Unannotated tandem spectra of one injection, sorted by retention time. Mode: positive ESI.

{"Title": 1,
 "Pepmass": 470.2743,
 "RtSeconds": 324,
 "msms": [[116.069,0.689],[142.087,0.272],[183.147,0.172],[213.124,0.459],[217.133,0.213],[229.154,0.974],[244.129,0.381],[245.129,0.239],[263.137,0.205],[325.139,0.643],[326.245,0.296],[353.135,0.207],[381.680,0.212],[404.727,0.178],[437.289,0.257],[437.322,0.306],[455.297,0.729],[455.333,1.000],[456.336,0.222],[466.267,0.544],[467.269,0.227],[470.274,0.387]]}

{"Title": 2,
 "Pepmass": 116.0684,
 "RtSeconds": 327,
 "msms": [[98.882,0.073],[100.941,0.115],[103.052,1.000],[105.041,0.318],[114.090,0.161]]}

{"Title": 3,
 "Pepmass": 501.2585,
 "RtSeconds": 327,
 "msms": [[116.069,1.000],[117.072,0.056],[133.059,0.146],[136.074,0.232],[173.129,0.157],[201.123,0.106],[213.088,0.096],[213.124,0.077],[215.139,0.254],[229.154,0.121],[230.076,0.071],[230.114,0.586],[231.117,0.075],[233.128,0.060],[261.124,0.068],[337.220,0.073],[340.161,0.067],[358.136,0.065],[358.175,0.061],[365.953,0.071],[376.186,0.102],[453.244,0.060]]}

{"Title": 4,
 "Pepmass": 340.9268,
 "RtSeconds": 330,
 "msms": [[110.070,0.559],[116.069,0.341],[129.101,0.087],[138.064,0.028],[178.134,0.062],[183.149,0.079],[211.144,0.041],[217.149,0.062],[223.155,0.414],[224.158,0.048],[229.154,1.000],[230.157,0.086],[231.148,0.031],[234.124,0.037],[251.150,0.992],[252.153,0.095],[280.175,0.032],[294.892,0.067],[295.226,0.046],[324.228,0.037],[330.191,0.029],[340.927,0.032]]}

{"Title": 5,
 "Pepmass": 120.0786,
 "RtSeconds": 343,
 "msms": [[95.047,0.216],[102.046,0.044],[103.052,1.000],[104.056,0.109],[105.042,0.274],[105.067,0.037],[107.948,0.025],[118.065,0.055],[120.079,0.302]]}

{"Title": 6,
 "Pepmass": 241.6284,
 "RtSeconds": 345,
 "msms": [[95.084,0.070],[99.005,0.042],[103.053,0.087],[105.068,0.036],[106.070,0.032],[107.049,0.042],[109.100,0.075],[110.070,0.035],[120.080,0.924],[121.084,0.061],[127.111,0.068],[129.100,0.166],[131.048,0.030],[131.080,0.035],[139.087,0.032],[144.137,0.107],[150.078,0.064],[154.071,0.036],[160.112,0.133],[164.092,1.000],[165.098,0.091],[205.135,0.035]]}

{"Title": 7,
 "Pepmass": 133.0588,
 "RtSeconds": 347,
 "msms": [[98.013,0.565],[103.050,0.522],[118.064,0.761],[119.031,0.674],[130.068,1.000]]}

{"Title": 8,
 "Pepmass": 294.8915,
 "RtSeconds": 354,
 "msms": [[95.084,0.079],[101.106,0.090],[117.068,0.093],[129.069,0.051],[129.101,1.000],[130.104,0.059],[131.084,0.140],[164.092,0.063],[212.176,0.051],[222.159,0.108],[223.144,0.059],[240.172,0.058],[257.198,0.370],[257.246,0.044],[258.195,0.061],[266.203,0.101],[266.703,0.120],[275.208,0.136],[289.216,0.153],[291.883,0.292],[292.218,0.125],[294.892,0.883]]}

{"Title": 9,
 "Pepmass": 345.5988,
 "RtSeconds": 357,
 "msms": [[115.085,0.414],[120.080,0.372],[129.101,1.000],[162.077,0.689],[171.150,0.193],[198.150,0.252],[199.144,0.201],[243.088,0.600],[244.092,0.245],[253.189,0.459],[257.197,0.388],[273.715,0.179],[274.717,0.290],[278.221,0.194],[290.218,0.615],[294.893,0.820],[295.226,0.342],[326.241,0.234],[336.254,0.271],[339.925,0.178],[340.928,0.228],[341.261,0.398]]}

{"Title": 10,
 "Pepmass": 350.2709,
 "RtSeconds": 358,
 "msms": [[116.070,1.000],[120.079,0.633],[129.102,0.968],[131.115,0.309],[164.094,0.335],[171.148,0.871],[199.144,0.520],[225.194,0.525],[244.128,0.385],[253.190,0.895],[257.195,0.662],[277.970,0.528],[290.216,0.319],[294.894,0.667],[295.226,0.792],[326.244,0.343],[344.924,0.675],[345.259,0.414],[345.930,0.348],[346.262,0.467],[346.928,0.425],[350.267,0.322]]}

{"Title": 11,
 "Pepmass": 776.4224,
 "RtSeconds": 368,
 "msms": [[101.069,0.032],[197.127,0.035],[230.114,0.099],[244.129,0.036],[245.113,1.000],[246.117,0.109],[296.197,0.070],[331.162,0.084],[373.173,0.039],[395.265,0.036],[455.264,0.039],[473.276,0.222],[474.279,0.084],[583.323,0.180],[584.325,0.052],[626.348,0.087],[707.406,0.080],[708.411,0.049],[725.418,0.330],[726.423,0.135],[772.458,0.069],[773.460,0.032]]}

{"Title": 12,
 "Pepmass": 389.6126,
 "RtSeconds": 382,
 "msms": [[95.084,0.180],[120.079,0.834],[129.101,0.644],[132.100,0.760],[171.149,0.357],[184.139,0.286],[188.144,0.587],[199.143,0.418],[229.154,0.183],[273.159,0.332],[277.154,1.000],[342.181,0.433],[365.953,0.272],[369.953,0.408],[370.288,0.371],[372.945,0.239],[373.279,0.227],[374.950,0.370],[375.282,0.299],[378.951,0.724],[379.286,0.456],[385.292,0.478]]}

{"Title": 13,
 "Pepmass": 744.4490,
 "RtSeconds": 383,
 "msms": [[99.090,0.046],[213.123,0.085],[215.139,1.000],[216.142,0.064],[229.156,0.061],[244.130,0.058],[316.188,0.122],[326.207,0.078],[344.185,0.043],[367.268,0.095],[409.292,0.479],[410.293,0.164],[473.276,0.076],[513.823,0.042],[537.292,0.050],[560.922,0.089],[577.856,0.039],[636.419,0.144],[637.385,0.148],[735.943,0.080],[742.447,0.086],[744.455,0.176]]}

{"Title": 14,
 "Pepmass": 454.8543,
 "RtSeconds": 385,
 "msms": [[100.110,0.084],[112.085,0.052],[114.090,0.262],[142.085,0.631],[185.165,0.172],[196.133,0.068],[213.159,0.310],[225.171,0.071],[227.175,0.130],[255.170,0.161],[283.718,0.074],[326.244,1.000],[327.247,0.181],[340.259,0.408],[341.262,0.068],[348.778,0.059],[354.275,0.056],[357.297,0.049],[396.802,0.104],[439.328,0.085],[453.344,0.121],[454.855,0.101]]}

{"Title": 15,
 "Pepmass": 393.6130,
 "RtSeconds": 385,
 "msms": [[95.084,0.117],[129.101,0.391],[257.196,0.129],[277.153,0.123],[310.273,0.160],[363.949,0.189],[364.283,0.108],[369.952,0.753],[370.287,0.289],[372.947,0.314],[373.278,0.233],[374.289,0.103],[374.949,0.158],[378.950,1.000],[379.285,0.624],[379.957,0.111],[385.293,0.438],[385.795,0.159],[389.948,0.198],[390.239,0.110],[390.283,0.123],[390.778,0.119]]}

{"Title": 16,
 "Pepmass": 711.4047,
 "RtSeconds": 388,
 "msms": [[164.092,0.077],[215.138,0.091],[227.103,0.151],[229.155,0.079],[230.114,0.092],[245.112,0.196],[247.128,0.083],[256.155,0.101],[273.181,0.148],[295.162,0.752],[297.187,0.085],[344.181,1.000],[345.185,0.203],[397.247,0.113],[441.296,0.112],[443.179,0.126],[496.313,0.173],[574.945,0.213],[575.449,0.271],[575.939,0.226],[576.436,0.150],[583.325,0.176]]}

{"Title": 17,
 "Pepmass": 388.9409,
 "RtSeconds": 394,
 "msms": [[115.085,0.102],[129.101,0.279],[310.273,0.145],[358.943,0.134],[359.276,0.073],[364.946,0.377],[365.280,0.255],[365.950,0.107],[368.275,0.132],[369.951,0.090],[374.277,0.260],[374.949,0.160],[378.285,0.217],[378.786,0.076],[378.951,0.189],[379.285,0.123],[383.276,0.083],[383.770,0.070],[384.276,0.098],[385.292,0.212],[386.290,0.082],[388.941,1.000]]}

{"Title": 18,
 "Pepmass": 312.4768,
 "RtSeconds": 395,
 "msms": [[95.084,0.116],[109.099,0.085],[115.085,0.118],[129.101,1.000],[130.103,0.094],[222.113,0.260],[222.160,0.109],[257.196,0.226],[298.870,0.075],[303.209,0.262],[307.974,0.097],[308.225,0.120]]}

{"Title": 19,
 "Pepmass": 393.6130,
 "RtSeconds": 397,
 "msms": [[116.069,0.171],[129.101,0.958],[257.196,0.212],[276.710,0.176],[292.262,0.170],[294.892,0.188],[310.273,0.439],[363.948,0.263],[364.283,0.229],[369.951,1.000],[370.287,0.373],[372.946,0.309],[373.280,0.353],[376.780,0.197],[378.950,0.864],[379.284,0.841],[385.292,0.910],[385.794,0.402],[389.974,0.238],[390.289,0.235],[390.778,0.173],[391.958,0.170]]}

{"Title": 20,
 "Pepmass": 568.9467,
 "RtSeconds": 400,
 "msms": [[116.069,0.057],[129.101,0.116],[164.093,0.025],[212.174,0.018],[229.153,0.020],[230.113,0.023],[244.130,0.029],[257.198,0.036],[326.242,0.032],[340.319,0.022],[374.962,0.064],[375.296,0.054],[379.969,0.035],[385.292,0.044],[554.425,0.019],[559.943,0.028],[560.441,0.024],[560.932,0.027],[561.941,0.030],[565.922,0.027],[567.420,0.054],[568.947,1.000]]}

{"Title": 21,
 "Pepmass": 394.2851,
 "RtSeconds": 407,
 "msms": [[120.080,0.035],[129.101,0.127],[233.164,0.052],[261.159,0.035],[304.225,0.026],[312.288,0.033],[364.287,0.112],[364.951,0.044],[367.945,0.026],[370.290,0.370],[370.959,0.081],[371.293,0.029],[373.952,0.125],[374.287,0.053],[379.956,0.273],[380.290,0.089],[385.293,0.154],[385.794,0.051],[388.282,0.036],[390.778,0.048],[391.276,0.024],[394.285,1.000]]}

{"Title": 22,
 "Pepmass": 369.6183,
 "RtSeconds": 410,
 "msms": [[95.084,0.183],[109.100,0.190],[116.069,0.234],[123.114,0.141],[129.101,1.000],[130.105,0.142],[147.112,0.157],[257.197,0.510],[289.215,0.221],[294.890,0.161],[295.229,0.174],[310.272,0.192],[354.252,0.131],[362.273,0.887],[362.772,0.381],[363.276,0.189],[363.945,0.326],[364.285,0.339],[365.286,0.154],[365.948,0.173],[367.249,0.141],[367.941,0.151]]}

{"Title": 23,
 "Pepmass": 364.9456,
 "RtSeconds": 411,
 "msms": [[95.084,0.183],[107.083,0.086],[116.068,0.173],[119.085,0.088],[123.115,0.089],[129.101,0.761],[147.080,0.101],[257.199,0.240],[290.222,0.099],[294.890,0.266],[326.241,0.102],[345.264,0.093],[350.931,0.126],[353.937,0.104],[356.268,0.142],[358.941,0.260],[359.279,0.215],[359.939,0.120],[360.276,0.166],[360.948,0.108],[361.779,0.105],[364.946,1.000]]}

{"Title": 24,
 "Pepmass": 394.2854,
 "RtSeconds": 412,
 "msms": [[129.100,0.512],[364.286,0.153],[368.283,0.164],[369.953,0.157],[370.289,0.444],[373.952,0.172],[374.289,0.700],[374.959,0.142],[377.950,0.141],[378.283,0.152],[378.789,0.151],[378.950,0.214],[379.285,0.194],[379.957,0.263],[383.957,0.317],[384.289,0.139],[385.292,0.391],[385.792,0.211],[390.282,0.254],[392.284,0.292],[392.783,0.159],[394.284,1.000]]}

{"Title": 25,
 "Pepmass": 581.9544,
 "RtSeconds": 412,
 "msms": [[116.070,0.017],[129.101,0.094],[133.086,0.014],[245.113,0.022],[257.196,0.038],[326.243,0.011],[344.182,0.010],[366.338,0.029],[385.293,0.036],[385.796,0.014],[386.295,0.014],[388.306,0.010],[513.384,0.011],[547.919,0.012],[548.427,0.021],[554.425,0.013],[561.922,0.068],[562.255,0.019],[562.421,0.040],[573.441,0.021],[573.944,0.025],[581.955,1.000]]}

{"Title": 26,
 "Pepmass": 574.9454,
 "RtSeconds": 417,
 "msms": [[116.069,0.117],[129.101,0.073],[140.068,0.044],[157.083,0.061],[164.093,0.066],[183.148,0.044],[213.123,0.120],[221.138,0.040],[225.160,0.061],[229.154,0.043],[244.129,0.048],[245.128,0.046],[257.195,0.054],[326.207,0.044],[344.182,0.089],[378.283,0.056],[566.439,0.074],[571.358,0.055],[571.419,0.051],[572.345,0.050],[573.317,0.079],[574.947,1.000]]}

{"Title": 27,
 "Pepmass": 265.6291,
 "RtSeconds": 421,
 "msms": [[95.048,0.082],[95.083,0.185],[103.053,0.193],[104.056,0.054],[109.098,0.048],[115.053,0.056],[120.043,0.074],[120.079,0.523],[121.049,0.052],[122.057,0.045],[129.102,0.232],[130.063,0.055],[147.114,0.077],[149.068,0.048],[151.087,0.051],[161.133,0.049],[164.093,1.000],[165.096,0.078],[167.060,0.087],[181.101,0.083],[197.117,0.075],[230.189,0.055]]}

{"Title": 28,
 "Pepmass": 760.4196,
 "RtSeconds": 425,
 "msms": [[129.101,0.097],[130.063,0.373],[159.092,0.298],[245.186,0.138],[264.098,0.067],[270.103,0.067],[270.125,0.102],[282.107,0.295],[298.118,0.148],[300.120,0.070],[316.130,0.084],[326.242,0.093],[373.149,0.069],[389.184,0.075],[399.166,1.000],[400.170,0.285],[417.177,0.455],[498.234,0.984],[499.237,0.345],[516.246,0.364],[517.247,0.101],[629.332,0.124]]}

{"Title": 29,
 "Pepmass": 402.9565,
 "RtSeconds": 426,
 "msms": [[129.101,0.131],[304.223,0.063],[369.292,0.055],[373.291,0.067],[374.961,0.186],[375.297,0.138],[378.287,0.080],[378.961,0.366],[379.296,0.253],[382.289,0.063],[384.293,0.139],[384.960,0.051],[385.294,0.192],[385.794,0.075],[388.293,0.362],[388.962,0.082],[390.775,0.052],[398.956,0.389],[399.291,0.556],[399.791,0.102],[400.293,0.084],[402.957,1.000]]}

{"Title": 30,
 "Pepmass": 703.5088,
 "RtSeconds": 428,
 "msms": [[100.110,0.202],[101.112,0.025],[114.090,0.054],[142.085,0.039],[185.164,0.128],[196.133,0.146],[199.180,0.047],[210.149,0.187],[213.159,0.204],[214.164,0.031],[227.174,0.129],[326.244,0.998],[327.247,0.195],[340.259,1.000],[341.262,0.216],[439.328,0.157],[440.329,0.034],[453.343,0.639],[454.345,0.205],[455.347,0.043],[566.426,0.182],[567.428,0.061]]}

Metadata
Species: Xenorhabdus
Instrument: impact
Preparation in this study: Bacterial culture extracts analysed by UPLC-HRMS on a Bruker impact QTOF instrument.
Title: Xenorhabdus Photorhabdus GoetheUni
